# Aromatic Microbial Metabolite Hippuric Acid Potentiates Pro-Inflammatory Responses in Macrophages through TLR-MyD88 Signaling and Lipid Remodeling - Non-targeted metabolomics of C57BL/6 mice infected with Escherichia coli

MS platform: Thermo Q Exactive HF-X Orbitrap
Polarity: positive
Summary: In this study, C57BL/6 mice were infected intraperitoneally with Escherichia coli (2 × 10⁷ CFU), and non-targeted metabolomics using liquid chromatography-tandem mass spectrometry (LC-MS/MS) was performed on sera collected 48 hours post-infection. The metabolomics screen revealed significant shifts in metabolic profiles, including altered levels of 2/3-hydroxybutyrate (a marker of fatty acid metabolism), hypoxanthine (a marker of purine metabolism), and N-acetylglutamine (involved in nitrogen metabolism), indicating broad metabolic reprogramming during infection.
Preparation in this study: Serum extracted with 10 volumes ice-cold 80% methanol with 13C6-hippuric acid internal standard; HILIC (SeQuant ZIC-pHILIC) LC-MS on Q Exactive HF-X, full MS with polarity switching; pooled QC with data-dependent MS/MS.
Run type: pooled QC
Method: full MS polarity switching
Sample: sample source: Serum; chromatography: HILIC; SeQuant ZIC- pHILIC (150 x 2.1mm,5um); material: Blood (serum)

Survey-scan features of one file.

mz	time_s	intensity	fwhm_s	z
172.037	414	4.1e5	19	-
146.060	415	4.2e6	5	-
158.045	415	2.4e6	10	-
98.984	415	7.4e5	18	-
212.070	415	4.8e5	23	-
232.118	415	4.6e5	9	-
113.048	415	3.9e5	6	-
348.067	415	3.8e5	11	-
301.151	415	2.6e5	7	-
212.090	416	1.6e6	22	-
155.011	416	1.5e6	19	-
58.065	416	1.5e6	16	-
455.181	416	1.4e6	10	-
109.101	416	9.0e5	81	-
188.065	416	7.2e5	11	-
105.068	416	6.6e5	17	-
88.040	416	5.6e5	12	-
283.127	416	3.8e5	7	-
197.054	416	3.6e5	11	-
266.075	416	3.3e5	14	-
88.051	416	3.0e5	11	-
204.135	417	5.7e6	12	-
204.087	417	2.3e6	36	1
181.086	417	4.5e5	8	-
131.045	417	3.7e5	8	-
310.155	417	3.3e5	7	-
101.071	417	2.8e5	61	-
314.160	417	2.8e5	10	-
216.124	417	2.7e5	7	-
104.073	418	1.4e6	11	-
209.056	418	9.7e5	13	-
186.077	418	8.3e5	35	-
304.176	418	5.8e5	10	-
497.134	418	5.7e5	9	1
190.083	418	5.6e5	9	-
117.057	418	5.0e5	7	-
174.161	418	4.3e5	17	-
245.161	418	3.2e5	15	-
448.183	418	3.0e5	8	-
445.121	418	2.9e5	31	-
153.091	418	2.8e5	37	-
104.073	419	1.0e6	9	-
267.059	419	1.0e6	12	-
205.105	419	9.7e5	15	-
155.045	419	5.6e5	13	-
332.171	419	3.2e5	12	-
205.122	419	3.0e5	7	-
148.097	420	5.7e6	7	-
245.077	420	3.5e6	12	-
195.123	420	3.5e6	15	-
416.186	420	1.6e6	13	1
205.092	420	1.5e6	12	-
222.098	420	1.2e6	36	-
205.138	420	4.1e5	16	-
133.086	420	3.9e5	25	-
117.091	420	3.9e5	19	-
188.051	420	3.8e5	15	-
266.103	420	3.3e5	4	-
283.075	420	2.7e5	17	-
202.181	422	5.3e6	4	-
114.067	422	4.7e6	4	-
88.076	422	4.0e6	29	-
166.087	422	3.8e6	4	1
496.341	422	3.7e6	4	1
234.077	422	3.1e6	124	-
520.341	422	2.8e6	7	1
120.081	422	1.9e6	4	-
212.091	422	1.7e6	17	-
205.092	422	1.4e6	11	-
524.372	422	1.3e6	7	-
85.132	422	1.3e6	10	-
220.118	422	1.1e6	4	-
188.067	422	9.1e5	11	-
522.356	422	8.5e5	4	-
137.046	422	8.1e5	8	-
218.139	422	7.5e5	3	-
111.117	422	6.1e5	108	-
176.114	422	5.0e5	8	-
177.087	422	4.5e5	9	-
205.087	422	3.9e5	9	-
714.469	422	2.7e5	12	-
141.114	423	5.0e6	12	-
130.065	423	9.5e5	15	1
126.055	423	6.7e5	25	-
117.057	423	5.4e5	6	-
142.066	423	5.4e5	15	-
115.054	423	4.6e5	12	-
300.108	423	3.4e5	11	-
295.129	424	6.7e6	8	1
144.081	424	5.9e6	15	1
159.092	424	5.7e6	15	1
118.065	424	5.1e6	15	1
132.081	424	4.0e6	15	-
170.060	424	2.4e6	13	-
51.274	424	2.0e6	15	-
91.054	424	1.7e6	22	-
206.095	424	1.5e6	13	1
51.274	424	1.5e6	16	-
243.053	424	1.1e6	17	-
143.073	424	1.1e6	9	-
160.076	424	5.9e5	15	-
143.107	424	5.2e5	43	-
431.169	424	4.7e5	11	-
238.075	424	4.2e5	12	-
246.081	424	3.7e5	13	-
107.086	424	3.0e5	17	-
114.092	425	6.2e6	11	-
72.081	425	3.1e6	4	-
308.161	425	9.1e5	17	-
189.068	425	5.3e5	12	-
235.093	425	3.9e5	9	-
182.049	425	3.5e5	9	-
212.107	425	2.9e5	17	-
127.051	426	3.4e6	9	-
205.093	426	1.4e6	6	-
212.121	426	4.6e5	42	-
113.060	426	2.9e5	13	-
81.045	426	2.8e5	7	-
176.129	427	1.1e6	15	-
249.061	427	8.0e5	22	-
212.086	427	4.0e5	13	-
74.024	427	4.0e5	16	-
153.128	427	2.8e5	29	-
205.075	427	2.6e5	6	-
217.155	429	4.9e5	9	-
196.097	429	4.8e5	13	-
152.057	429	3.6e5	12	-
244.112	429	2.8e5	15	-
213.095	431	1.2e6	68	-
150.027	431	7.6e5	66	-
322.177	431	3.8e5	11	-
161.097	431	3.3e5	40	-
119.086	431	3.1e5	11	-
212.078	431	2.8e5	28	-
212.070	432	4.2e5	19	-
153.076	432	3.2e5	12	-
183.102	432	3.0e5	29	-
236.150	432	2.9e5	9	-
118.084	433	1.5e6	8	-
122.085	433	1.5e6	3	-
143.082	433	9.8e5	16	-
198.124	433	8.7e5	13	-
162.076	433	8.2e5	9	-
84.081	434	2.6e6	10	-
212.102	434	1.6e6	27	-
334.186	434	6.5e5	9	-
669.181	434	4.2e5	29	1
356.218	434	3.6e5	12	-
212.113	434	3.5e5	75	-
289.140	434	3.2e5	6	-
64.016	434	2.8e5	66	-
159.066	435	5.2e5	8	-
55.055	435	4.5e5	9	-
96.081	435	4.2e5	10	-
111.056	435	3.5e5	17	-
117.074	436	6.3e6	4	1
77.091	436	2.9e6	10	-
148.097	436	2.8e6	7	-
235.166	436	1.6e6	10	-
140.068	436	1.1e6	11	-
159.113	436	8.3e5	11	-
329.174	436	6.6e5	10	-
212.120	436	5.3e5	17	-
188.103	436	4.3e5	12	-
276.127	436	4.1e5	9	-
212.109	436	3.0e5	6	-
170.103	436	2.6e5	8	-
160.097	437	2.4e6	16	1
123.097	437	9.4e5	9	-
215.095	437	7.1e5	65	-
345.093	437	6.3e5	9	-
196.064	437	5.9e5	10	-
126.055	437	4.3e5	22	-
87.056	437	3.1e5	20	-
241.179	437	2.6e5	9	-
250.140	438	4.7e6	7	1
164.074	438	2.0e6	8	-
155.043	438	7.3e5	7	-
418.157	438	6.7e5	12	-
72.045	438	5.9e5	7	-
102.128	438	4.9e5	24	-
236.124	438	4.6e5	6	-
118.461	438	2.7e5	8	-
70.065	440	6.3e6	4	-
147.048	440	1.3e6	8	-
119.084	440	1.3e6	12	-
134.058	440	1.1e6	8	-
134.118	440	8.7e5	29	-
115.053	440	5.2e5	13	-
265.115	440	5.1e5	4	-
162.050	440	4.9e5	13	-
91.059	440	4.8e5	7	-
302.160	440	3.3e5	12	-
183.044	440	3.1e5	12	-
248.124	441	2.2e6	7	-
240.109	442	2.1e6	16	1
254.138	442	4.1e5	4	-
113.035	443	8.1e5	9	-
262.129	443	5.2e5	7	-
198.089	443	4.4e5	15	-
